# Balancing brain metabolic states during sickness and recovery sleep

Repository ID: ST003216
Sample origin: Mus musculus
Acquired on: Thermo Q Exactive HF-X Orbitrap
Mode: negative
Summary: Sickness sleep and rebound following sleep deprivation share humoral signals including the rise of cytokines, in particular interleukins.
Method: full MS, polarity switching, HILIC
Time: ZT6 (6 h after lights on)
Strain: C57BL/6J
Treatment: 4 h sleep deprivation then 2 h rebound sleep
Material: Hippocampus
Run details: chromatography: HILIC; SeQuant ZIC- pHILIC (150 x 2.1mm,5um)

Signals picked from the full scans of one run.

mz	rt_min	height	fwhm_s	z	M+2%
86.5157	8.79	2.3e6	10	-	-
96.9695	8.79	1.9e6	9	-	-
89.0243	8.79	1.5e6	52	-	-
130.0594	8.79	1.3e6	9	-	-
130.0512	8.79	1.1e6	6	-	-
283.1134	8.79	5.5e5	10	-	-
664.1182	8.79	4.8e5	8	-	-
86.7656	8.79	3.6e5	8	-	-
93.0344	8.81	4.1e6	21	-	-
138.0194	8.81	3.6e6	7	-	-
253.1304	8.81	5.4e5	9	-	-
152.5344	8.83	2.9e6	3	-	-
80.9746	8.83	1.0e6	28	-	-
242.0546	8.83	6.6e5	7	-	-
101.0606	8.85	4.0e6	14	-	-
129.0192	8.85	3.3e6	23	-	-
87.0451	8.85	3.3e6	14	-	-
458.0481	8.85	6.8e5	6	-	-
126.0307	8.85	4.6e5	73	-	-
272.0886	8.87	4.7e6	3	-	-
219.1752	8.87	3.7e6	18	-	-
89.0436	8.87	1.8e6	3	-	-
93.0012	8.87	8.1e5	20	-	-
108.0123	8.87	5.8e5	8	-	-
157.1232	8.88	4.5e6	8	-	-
143.1076	8.88	3.5e6	10	-	-
653.1400	8.88	2.8e6	7	1	-
76.5200	8.88	1.8e6	4	-	-
127.0511	8.88	1.8e6	9	-	-
793.1721	8.88	3.8e5	6	1	-
96.9695	8.90	2.3e6	20	-	-
418.0688	8.90	9.9e5	8	1	-
431.0909	8.90	9.5e5	13	-	-
143.0458	8.90	5.6e5	7	-	-
302.0993	8.90	5.5e5	9	-	-
306.0307	8.92	1.5e6	9	-	-
174.8986	8.92	4.0e5	31	-	-
498.1034	8.92	3.9e5	6	-	-
115.0763	8.94	4.4e6	19	-	-
153.5323	8.94	1.8e6	6	2	-
188.0562	8.94	1.2e6	3	-	-
135.5406	8.94	1.0e6	8	-	-
969.1863	8.94	8.3e5	9	1	-
129.5406	8.94	7.5e5	10	-	-
177.0338	8.94	6.9e5	10	-	-
286.0599	8.94	6.8e5	12	-	-
179.0461	8.94	4.2e5	7	-	-
197.0566	8.94	4.2e5	8	-	-
153.0330	8.94	4.0e5	7	-	-
185.0566	8.94	3.3e5	8	-	-
121.0293	8.96	4.3e6	13	-	-
613.1605	8.96	4.2e6	9	1	7
76.5200	8.96	3.6e6	9	-	-
307.0743	8.96	3.6e6	9	-	-
76.5207	8.96	2.9e6	8	-	-
288.0658	8.96	2.4e6	9	1	-
254.0781	8.96	1.8e6	9	-	-
145.0753	8.96	1.4e6	4	-	-
99.0450	8.96	4.6e5	12	-	-
262.0865	8.96	3.9e5	9	-	-
308.0678	8.96	3.7e5	8	-	-
76.7713	8.96	3.4e5	7	-	-
257.0543	8.96	3.4e5	8	-	-
228.0989	8.98	1.3e6	10	1	-
210.0883	8.98	1.2e6	9	1	-
160.0072	8.98	8.5e5	10	-	-
218.0668	8.98	8.5e5	9	-	-
260.0887	8.98	5.7e5	8	-	-
76.7707	8.98	4.3e5	9	-	-
106.0409	8.98	4.2e5	4	-	-
167.0436	8.98	4.1e5	8	-	-
304.5229	8.98	3.8e5	8	-	-
109.0406	8.98	3.7e5	11	-	-
307.6416	8.98	3.6e5	9	-	-
145.0931	8.98	3.4e5	8	-	-
291.1310	9.00	1.1e6	7	-	-
86.9746	9.00	6.3e5	16	-	-
388.0583	9.00	6.2e5	8	-	-
227.0438	9.00	5.3e5	7	-	-
107.0250	9.00	3.8e5	10	-	-
808.1726	9.00	3.8e5	8	-	-
153.0668	9.00	3.8e5	8	-	-
635.1425	9.00	3.4e5	11	-	-
133.0141	9.00	3.3e5	9	-	-
101.0719	9.01	1.0e6	9	-	-
125.0355	9.01	7.3e5	8	-	-
146.0299	9.03	1.2e6	6	-	-
121.0406	9.03	9.2e5	13	-	-
146.0131	9.03	7.1e5	6	-	-
292.1150	9.03	3.4e5	6	-	-
86.0247	9.03	3.3e5	13	-	-
328.0584	9.05	1.8e6	10	-	-
410.0499	9.05	4.3e5	7	-	-
131.0461	9.07	2.6e6	8	-	-
146.0765	9.07	1.1e6	4	-	-
263.0090	9.07	1.0e6	7	-	-
144.0667	9.07	8.4e5	9	-	-
250.0194	9.07	5.8e5	8	-	-
131.0008	9.07	4.8e5	7	-	-
170.0458	9.07	4.7e5	10	-	-
482.0402	9.07	4.5e5	11	-	-
245.9709	9.07	3.7e5	10	-	-
174.9565	9.09	4.2e6	11	-	-
147.0427	9.09	3.7e6	9	-	-
231.0621	9.09	1.4e6	8	-	-
145.5333	9.09	9.6e5	8	-	-
128.0319	9.09	4.5e5	17	-	-
129.0322	9.09	3.7e5	11	-	-
100.0403	9.09	3.4e5	21	-	-
103.0530	9.09	3.3e5	10	-	-
293.0989	9.11	2.1e6	9	-	-
349.0185	9.11	1.2e6	7	-	-
146.5610	9.11	8.9e5	8	-	-
365.1352	9.11	8.8e5	9	-	-
357.1335	9.11	7.0e5	8	-	-
107.0664	9.11	3.7e5	9	-	-
134.0490	9.11	3.3e5	9	-	-
174.0402	9.13	4.5e6	7	-	-
315.0809	9.13	3.0e6	7	1	-
341.1086	9.13	2.2e6	9	1	-
156.9459	9.13	1.7e6	32	-	-
488.1620	9.13	1.3e6	7	1	-
168.0276	9.13	8.1e5	11	-	-
172.9007	9.13	4.7e5	25	-	-
327.9966	9.13	4.7e5	6	-	-
98.0246	9.14	6.0e5	59	-	-
130.0505	9.16	1.2e6	7	-	-
250.0097	9.16	1.1e6	4	-	-
261.0726	9.16	7.7e5	8	-	-
251.9732	9.16	4.3e5	4	-	-
71.0138	9.16	4.3e5	12	-	-
158.9518	9.18	4.2e6	4	-	-
138.0195	9.18	3.7e6	17	-	-
329.1117	9.18	1.3e6	7	-	-
423.0908	9.18	1.1e6	7	-	-
411.0937	9.18	6.3e5	4	-	-
388.0582	9.18	5.8e5	7	-	-
204.0512	9.18	5.8e5	7	-	-
766.1084	9.18	5.5e5	7	-	-
102.0489	9.18	3.7e5	10	-	-
103.9988	9.18	3.4e5	45	-	-
87.0450	9.20	3.3e6	10	-	-
382.5500	9.20	1.2e6	7	2	-
254.6977	9.20	1.2e6	8	-	-
236.9292	9.20	8.3e5	7	-	-
184.9384	9.20	7.5e5	7	-	-
292.0623	9.20	6.9e5	8	-	-
115.0034	9.22	1.2e6	7	-	-
346.0225	9.22	9.9e5	8	-	-
282.8900	9.22	5.7e5	9	-	-
140.9414	9.22	3.3e5	8	-	-
264.0405	9.24	4.4e6	8	1	-
93.0345	9.24	4.0e6	16	-	-
152.0116	9.24	1.9e6	9	-	-
122.9851	9.24	1.8e6	9	-	-
95.9617	9.24	1.5e6	9	-	-
428.0043	9.24	1.0e6	7	-	-
611.0705	9.24	4.5e5	7	-	-
343.0567	9.24	3.7e5	9	-	-
121.0293	9.26	4.4e6	14	-	-
115.0763	9.26	4.3e6	14	-	-
244.9385	9.26	1.7e6	6	-	-
138.0195	9.27	3.7e6	7	-	-
286.8947	9.27	2.1e6	7	-	-
204.9127	9.27	1.9e6	9	-	-
439.0885	9.27	1.0e6	8	-	-
180.8997	9.27	8.4e5	13	-	-
82.9789	9.27	7.6e5	8	-	-
278.0044	9.27	4.6e5	11	-	-
338.0046	9.27	4.5e5	4	-	-
350.8660	9.27	4.0e5	4	-	-
174.0544	9.29	1.2e6	13	-	-
160.0613	9.31	1.6e6	9	-	-
397.1144	9.31	8.1e5	9	-	-
357.1068	9.31	7.0e5	8	-	-
479.0963	9.31	5.6e5	3	-	-
130.0476	9.31	4.6e5	11	-	-
196.0225	9.31	3.7e5	15	-	-
131.0542	9.33	3.5e6	11	1	12
73.0294	9.33	2.2e6	39	-	-
296.0303	9.33	1.5e6	8	-	-
174.7112	9.33	1.4e6	10	-	-
343.0907	9.33	7.7e5	6	-	-
318.0122	9.33	5.4e5	10	-	-
84.0454	9.33	5.1e5	10	-	-
130.0393	9.33	4.6e5	13	-	-
246.9050	9.33	3.4e5	92	-	-
389.0964	9.35	1.6e6	8	-	-
140.0116	9.35	8.3e5	10	-	-
71.0138	9.35	6.4e5	7	-	-
130.0630	9.35	5.1e5	8	-	-
96.9930	9.35	4.2e5	11	-	-
86.5167	9.37	1.9e6	8	-	-
173.3739	9.37	1.5e6	12	2	-
429.1041	9.37	7.6e5	8	-	-
532.1545	9.37	6.2e5	8	-	-
133.0271	9.37	5.2e5	9	-	-
572.1626	9.37	5.1e5	8	-	-
451.0862	9.37	4.3e5	7	-	-
137.0405	9.39	4.1e6	9	-	-
74.0247	9.39	2.6e6	9	-	-
205.9603	9.39	7.4e5	10	-	-
152.9957	9.39	4.1e5	13	-	-
92.0474	9.39	3.7e5	4	-	-
225.0992	9.40	4.5e6	10	1	-
371.0705	9.40	2.0e6	8	-	-
273.0379	9.40	1.8e6	8	-	-
132.0176	9.40	8.9e5	9	-	-
161.0453	9.40	8.5e5	8	-	-
411.0784	9.40	8.2e5	7	-	-
108.0423	9.40	6.0e5	10	-	-
166.0290	9.40	4.4e5	7	-	-
115.0399	9.42	1.1e6	108	-	-
320.9871	9.42	7.4e5	8	-	-
557.0805	9.42	5.4e5	15	-	-
307.1145	9.42	4.2e5	7	-	-
132.0340	9.42	4.1e5	6	-	-
322.9826	9.42	4.0e5	6	-	-
272.0887	9.42	4.0e5	9	-	-
138.0195	9.44	3.6e6	8	-	-
78.9590	9.44	3.0e6	8	-	-
273.9659	9.44	1.3e6	4	1	-
329.0601	9.44	3.6e5	8	-	-
131.0348	9.44	3.5e5	28	-	-
105.9358	9.44	3.5e5	6	-	-
101.0607	9.46	4.4e6	17	-	-
87.0451	9.46	3.3e6	20	-	-
386.0620	9.46	5.4e5	6	-	-
368.0362	9.46	3.6e5	4	-	-
346.0544	9.48	4.1e6	8	1	2
304.0437	9.48	1.0e6	6	-	-
300.0487	9.50	1.7e6	11	1	-
365.0017	9.50	4.0e5	6	-	-
366.9653	9.50	3.3e5	7	-	-
343.0198	9.52	4.5e6	7	1	4
93.0345	9.52	4.3e6	19	-	-
88.0405	9.52	2.3e6	9	-	-
248.9836	9.52	1.9e6	8	-	-
84.0090	9.52	1.3e6	87	-	-
212.9625	9.52	7.5e5	8	-	-
402.9866	9.52	7.1e5	7	-	-
103.0036	9.52	6.7e5	12	-	-
224.0233	9.52	4.7e5	9	-	-
326.9608	9.52	3.5e5	9	-	-
171.0107	9.52	3.5e5	7	-	-
227.2015	9.52	3.4e5	35	-	-
143.1076	9.53	3.5e6	12	-	-
252.9882	9.53	7.4e5	9	-	-
270.9316	9.53	6.7e5	7	-	-
191.0196	9.53	4.7e5	29	-	-
312.9551	9.53	3.9e5	8	-	-
495.0422	9.55	4.4e6	8	1	5
274.1044	9.55	2.5e6	8	1	-
171.1389	9.55	1.7e6	16	-	-
93.0012	9.55	9.9e5	352	-	-
131.0824	9.55	6.9e5	6	-	-
555.0090	9.55	5.6e5	6	-	-
170.9970	9.55	3.6e5	11	-	-
115.0763	9.57	4.7e6	18	-	-
219.1753	9.57	4.1e6	49	-	-
229.0117	9.57	3.6e6	4	1	-
428.0262	9.57	2.5e6	8	1	-
647.0650	9.57	2.5e6	7	1	6
487.0999	9.57	2.1e6	8	1	-
405.0103	9.57	1.6e6	7	1	-
401.0057	9.57	1.2e6	8	1	-
174.0881	9.57	1.2e6	8	1	-
211.0012	9.57	7.3e5	10	-	-
168.9905	9.57	7.3e5	3	-	-
464.9770	9.57	6.2e5	8	-	-
498.9925	9.57	5.9e5	8	1	-
80.7580	9.57	4.6e5	9	-	-
280.0226	9.57	4.5e5	8	-	-
111.0199	9.57	4.1e5	9	-	-
324.0257	9.57	3.5e5	7	-	-
345.0103	9.57	3.4e5	8	-	-
80.7588	9.57	3.4e5	9	-	-
553.0478	9.59	5.2e5	7	-	-
422.9538	9.59	4.3e5	8	-	-
343.0568	9.59	3.3e5	18	-	-
135.0298	9.61	3.9e6	13	-	-
334.1254	9.61	1.1e6	8	1	-
194.9056	9.61	8.2e5	25	-	-
158.9518	9.61	5.3e5	6	-	-
341.0040	9.61	3.8e5	7	-	-
73.0294	9.63	2.7e6	67	-	-
493.0265	9.63	2.1e6	7	1	-
207.0144	9.63	1.0e6	19	-	-
99.0086	9.63	6.0e5	10	-	-
76.9700	9.63	5.8e5	81	-	-
119.0234	9.63	3.3e5	9	-	-
344.0385	9.65	5.3e5	8	-	-
580.0464	9.65	5.0e5	9	-	-
278.5283	9.67	2.2e6	9	1	-
174.9468	9.67	3.6e5	10	-	-
279.0300	9.67	3.5e5	8	2	-
121.0293	9.68	4.3e6	22	-	-
338.9884	9.68	3.0e6	7	1	2
112.0515	9.68	1.9e6	38	-	-
246.9678	9.68	1.4e6	9	-	-
258.0382	9.68	1.1e6	8	1	-
154.0621	9.68	9.9e5	28	-	-
89.0243	9.68	9.2e5	6	-	-
163.0733	9.68	8.8e5	35	-	-
268.9158	9.68	7.7e5	10	-	-
398.9552	9.68	6.6e5	7	-	-
429.0577	9.68	4.2e5	9	-	-
87.0450	9.70	3.2e6	13	-	-
129.0919	9.70	2.5e6	15	-	-
317.0276	9.70	1.5e6	8	1	-
134.0470	9.70	1.4e6	11	-	-
147.0261	9.70	5.0e5	6	-	-
147.0441	9.70	3.9e5	6	-	-
80.9746	9.72	2.0e6	9	-	-
328.9806	9.72	4.1e5	9	-	-
302.5333	9.74	3.1e6	9	2	-
116.9284	9.74	1.2e6	25	-	-
103.0399	9.74	1.1e6	9	-	-
275.1248	9.74	8.9e5	9	1	-
67.3436	9.74	4.9e5	10	-	-
251.0034	9.74	4.0e5	10	-	-
130.0225	9.74	3.4e5	9	-	-
84.0090	9.76	1.7e6	11	-	-
259.0222	9.76	1.0e6	9	1	-
67.3431	9.76	8.0e5	10	-	-
85.0294	9.76	7.5e5	16	-	-
253.0498	9.76	6.2e5	11	-	-
172.0250	9.76	5.3e5	8	-	-
247.0306	9.76	5.1e5	9	-	-
138.0196	9.78	3.9e6	9	-	-
273.0380	9.78	7.9e5	8	-	-
230.1144	9.78	5.1e5	9	-	-
192.0178	9.78	3.7e5	8	-	-
613.1401	9.80	1.9e6	9	1	6
243.0272	9.80	7.1e5	9	-	-
637.0584	9.80	6.7e5	6	-	-
93.0344	9.82	4.4e6	11	-	-
143.1075	9.82	3.3e6	21	-	-
84.0090	9.82	1.6e6	7	-	-
239.0342	9.82	1.4e6	9	1	-
448.0039	9.82	7.9e5	7	-	-
170.9967	9.82	3.7e5	20	-	-
346.0555	9.83	4.7e6	8	1	2
212.5073	9.83	1.8e6	8	-	-
853.0524	9.83	1.7e6	6	1	-
503.9994	9.83	1.7e6	7	1	-
173.0161	9.83	1.3e6	4	2	-
290.9675	9.83	1.1e6	8	-	-
106.5066	9.83	8.1e5	8	-	-
106.5077	9.83	6.4e5	8	-	-
601.9865	9.83	5.1e5	8	-	-
408.0115	9.83	3.6e5	8	-	-
240.0182	9.83	3.3e5	10	-	-
134.0471	9.85	3.5e6	10	1	-
774.0700	9.85	1.1e6	6	1	-
233.0777	9.85	3.9e5	9	-	-
173.0161	9.87	2.2e6	6	2	-
80.9746	9.87	1.4e6	8	-	-
207.0144	9.87	1.2e6	10	1	-
103.9988	9.87	3.9e5	34	-	-
348.0366	9.87	3.4e5	8	-	-
281.0306	9.89	3.1e6	6	-	-
87.0450	9.89	3.1e6	7	-	-
101.0243	9.89	2.6e6	13	1	-
488.0586	9.89	8.4e5	6	-	-
140.0249	9.89	4.1e5	4	-	-
229.0116	9.91	3.4e6	8	1	-
445.0165	9.91	1.4e6	6	-	-
523.9985	9.91	4.9e5	6	-	-
259.9703	9.91	3.7e5	6	-	-
297.9551	9.91	3.3e5	4	-	-
138.0195	9.93	3.9e6	10	-	-
196.8946	9.93	3.7e6	3	-	-
326.9885	9.93	6.5e5	6	-	-
219.9779	9.95	8.0e5	8	-	-
457.8881	9.95	5.8e5	8	-	-
672.9392	9.95	5.4e5	6	-	-
98.9736	9.97	3.7e6	4	-	-
158.9251	9.97	3.5e6	4	-	-
335.9654	9.97	9.6e5	9	-	-
531.9193	9.97	8.1e5	8	-	-
433.9421	9.97	6.6e5	9	-	-
96.9615	9.98	2.3e6	8	-	-
86.9746	9.98	5.6e5	20	-	-
97.2480	9.98	4.7e5	9	-	-
96.6920	9.98	4.1e5	10	-	-
80.9632	10.00	7.6e5	10	-	-
629.8965	10.00	6.3e5	10	-	-
179.0501	10.00	4.8e5	9	-	-
586.8542	10.02	6.0e5	10	-	-
73.2317	10.02	3.8e5	12	-	-
684.8310	10.02	3.3e5	7	-	-
333.0590	10.04	1.2e6	8	-	-
93.0345	10.06	4.1e6	12	-	-
488.8770	10.06	2.0e6	9	-	-
420.0213	10.06	1.4e6	7	-	-
199.1702	10.06	1.1e6	864	-	-
294.9272	10.06	9.8e5	11	-	-
141.0192	10.06	6.8e5	11	-	-
176.9404	10.06	6.7e5	6	-	-
